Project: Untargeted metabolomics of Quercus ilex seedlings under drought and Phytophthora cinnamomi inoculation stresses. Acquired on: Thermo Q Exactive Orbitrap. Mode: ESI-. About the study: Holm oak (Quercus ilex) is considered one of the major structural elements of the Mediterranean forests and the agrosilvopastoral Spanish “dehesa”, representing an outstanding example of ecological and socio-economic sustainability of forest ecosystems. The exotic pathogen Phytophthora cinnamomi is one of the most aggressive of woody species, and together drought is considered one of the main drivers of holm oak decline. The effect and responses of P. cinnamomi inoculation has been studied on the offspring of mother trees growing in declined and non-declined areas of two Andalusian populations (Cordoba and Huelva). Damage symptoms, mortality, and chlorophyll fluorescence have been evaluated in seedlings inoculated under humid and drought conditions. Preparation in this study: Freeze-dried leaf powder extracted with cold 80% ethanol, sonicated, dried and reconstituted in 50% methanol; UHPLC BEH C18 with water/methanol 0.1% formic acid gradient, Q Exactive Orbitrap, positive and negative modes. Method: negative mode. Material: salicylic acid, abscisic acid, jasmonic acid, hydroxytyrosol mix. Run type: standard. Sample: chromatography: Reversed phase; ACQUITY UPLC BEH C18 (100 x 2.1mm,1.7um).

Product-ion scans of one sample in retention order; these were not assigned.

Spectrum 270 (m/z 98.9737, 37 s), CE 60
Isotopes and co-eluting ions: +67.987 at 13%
78.959:37 80.963:100 81.953:5 98.974:12

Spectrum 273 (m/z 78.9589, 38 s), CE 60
62.964:1 78.959:100

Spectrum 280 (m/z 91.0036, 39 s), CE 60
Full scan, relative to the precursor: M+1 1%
58.208:95 61.406:90 65.511:100

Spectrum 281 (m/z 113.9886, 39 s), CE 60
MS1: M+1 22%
68.996:100 69.999:96 113.989:5

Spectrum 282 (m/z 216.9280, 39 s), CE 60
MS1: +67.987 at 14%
78.959:100 96.960:9 96.970:45 198.918:2

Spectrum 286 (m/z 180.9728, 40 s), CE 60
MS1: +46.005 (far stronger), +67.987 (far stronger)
68.996:100 78.959:11 86.986:22 92.920:7 96.970:3 112.986:35 119.845:1 123.080:1 136.911:2

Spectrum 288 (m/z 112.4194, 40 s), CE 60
68.996:100

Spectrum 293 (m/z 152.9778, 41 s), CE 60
58.991:15 60.987:1 66.066:1 68.996:100 78.959:7 97.853:1 112.986:33 125.893:1

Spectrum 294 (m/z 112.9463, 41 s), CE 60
68.996:100

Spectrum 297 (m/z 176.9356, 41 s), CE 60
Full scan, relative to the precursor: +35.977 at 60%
78.959:100 158.926:9 176.936:6

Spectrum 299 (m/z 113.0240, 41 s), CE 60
68.996:100

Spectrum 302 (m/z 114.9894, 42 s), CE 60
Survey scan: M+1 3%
68.996:100 69.999:3 97.931:2 114.990:2

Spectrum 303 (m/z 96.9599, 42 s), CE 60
78.959:100 96.960:4

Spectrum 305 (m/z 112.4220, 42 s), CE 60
68.996:100

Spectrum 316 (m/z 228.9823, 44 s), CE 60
68.996:100 74.895:8 78.959:19 112.986:24 114.990:13 206.257:10 220.159:10

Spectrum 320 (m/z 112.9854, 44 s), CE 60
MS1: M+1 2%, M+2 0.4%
68.996:100 112.986:2

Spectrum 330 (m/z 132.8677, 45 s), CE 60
71.014:6 78.959:85 96.970:100 115.003:3 115.920:4 132.868:93

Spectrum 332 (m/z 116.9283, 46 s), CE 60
73.029:1 99.926:90 116.929:100

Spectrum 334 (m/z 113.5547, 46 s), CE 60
68.996:100 69.999:94

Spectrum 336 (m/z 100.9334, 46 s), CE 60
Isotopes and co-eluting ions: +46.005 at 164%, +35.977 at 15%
83.931:8 100.934:100

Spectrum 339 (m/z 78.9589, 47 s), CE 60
62.964:1 78.959:100

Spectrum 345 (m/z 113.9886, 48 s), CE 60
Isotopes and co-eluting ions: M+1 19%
68.996:100 69.999:95 113.989:5

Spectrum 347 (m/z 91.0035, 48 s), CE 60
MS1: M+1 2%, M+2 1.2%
61.355:85 63.698:96 63.928:100 79.618:100

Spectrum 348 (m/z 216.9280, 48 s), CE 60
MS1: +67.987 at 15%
78.959:100 96.960:8 96.970:44 198.918:2

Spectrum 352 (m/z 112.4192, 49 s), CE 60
68.996:100

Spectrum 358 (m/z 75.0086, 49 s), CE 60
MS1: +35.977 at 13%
51.315:2 53.847:2 64.500:2 72.230:2 72.460:2 72.993:6 75.009:100

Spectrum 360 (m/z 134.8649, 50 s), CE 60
56.960:2 63.970:2 78.959:37 96.970:34 99.926:2 106.119:2 134.865:100

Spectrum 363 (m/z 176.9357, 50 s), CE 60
78.959:100 158.925:9 176.936:6

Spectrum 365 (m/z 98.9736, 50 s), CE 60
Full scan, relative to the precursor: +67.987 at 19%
78.959:38 80.963:100 81.953:5 98.974:13

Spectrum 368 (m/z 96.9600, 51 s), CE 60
78.959:100 96.960:4

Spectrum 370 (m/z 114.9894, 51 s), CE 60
68.996:100 69.999:3 78.959:3 97.931:14 114.990:2

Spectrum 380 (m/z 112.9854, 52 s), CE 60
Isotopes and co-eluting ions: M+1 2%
68.996:100 112.986:3

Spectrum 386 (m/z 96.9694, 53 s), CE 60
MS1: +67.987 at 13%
78.959:100 96.970:9

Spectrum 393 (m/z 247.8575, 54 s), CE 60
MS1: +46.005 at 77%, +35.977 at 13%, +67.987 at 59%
78.959:100 82.005:2 88.905:2 103.920:3 112.897:3 173.923:3 177.012:4 185.901:6 191.934:9 247.858:80

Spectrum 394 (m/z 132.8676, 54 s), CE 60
67.991:2 71.014:3 72.993:2 78.959:81 96.970:100 104.079:2 115.004:5 115.921:4 132.868:93

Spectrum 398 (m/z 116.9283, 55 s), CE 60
73.030:2 99.926:87 116.929:100

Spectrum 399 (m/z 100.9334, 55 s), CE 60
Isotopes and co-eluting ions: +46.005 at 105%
59.014:4 83.931:16 100.934:100

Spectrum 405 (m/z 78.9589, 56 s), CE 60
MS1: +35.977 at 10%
62.964:1 78.959:100

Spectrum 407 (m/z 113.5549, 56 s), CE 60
68.013:1 68.996:100 69.999:90

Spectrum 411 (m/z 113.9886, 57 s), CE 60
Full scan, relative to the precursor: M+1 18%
68.996:100 69.999:93 113.989:5

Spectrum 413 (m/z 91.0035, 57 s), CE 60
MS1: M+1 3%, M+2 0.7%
53.633:86 56.222:82 56.542:88 57.890:88 58.667:96 65.110:91 65.221:93 65.888:100

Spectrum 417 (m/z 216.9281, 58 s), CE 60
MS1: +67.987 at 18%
78.959:100 96.960:8 96.970:43 198.918:2

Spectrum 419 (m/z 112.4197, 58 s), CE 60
68.996:100

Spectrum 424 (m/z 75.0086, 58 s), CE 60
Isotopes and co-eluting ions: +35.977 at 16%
66.073:2 72.993:4 75.009:100

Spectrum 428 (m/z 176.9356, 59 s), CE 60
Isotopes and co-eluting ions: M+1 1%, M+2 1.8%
62.964:1 78.959:100 158.925:9 176.936:6

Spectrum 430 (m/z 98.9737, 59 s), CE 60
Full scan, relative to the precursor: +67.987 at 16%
71.014:2 78.959:37 80.963:100 81.953:5 98.974:10

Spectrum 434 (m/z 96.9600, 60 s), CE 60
78.959:100 96.960:4

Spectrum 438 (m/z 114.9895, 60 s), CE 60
68.996:100 69.999:3 78.959:4 97.931:15 114.990:2

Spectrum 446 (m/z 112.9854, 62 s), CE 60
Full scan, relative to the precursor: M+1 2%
68.996:100 112.986:2

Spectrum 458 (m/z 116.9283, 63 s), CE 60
73.029:1 99.926:92 116.929:100

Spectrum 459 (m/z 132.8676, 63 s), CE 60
71.014:3 78.959:72 96.970:71 97.104:2 115.004:2 115.921:4 127.906:2 132.868:100
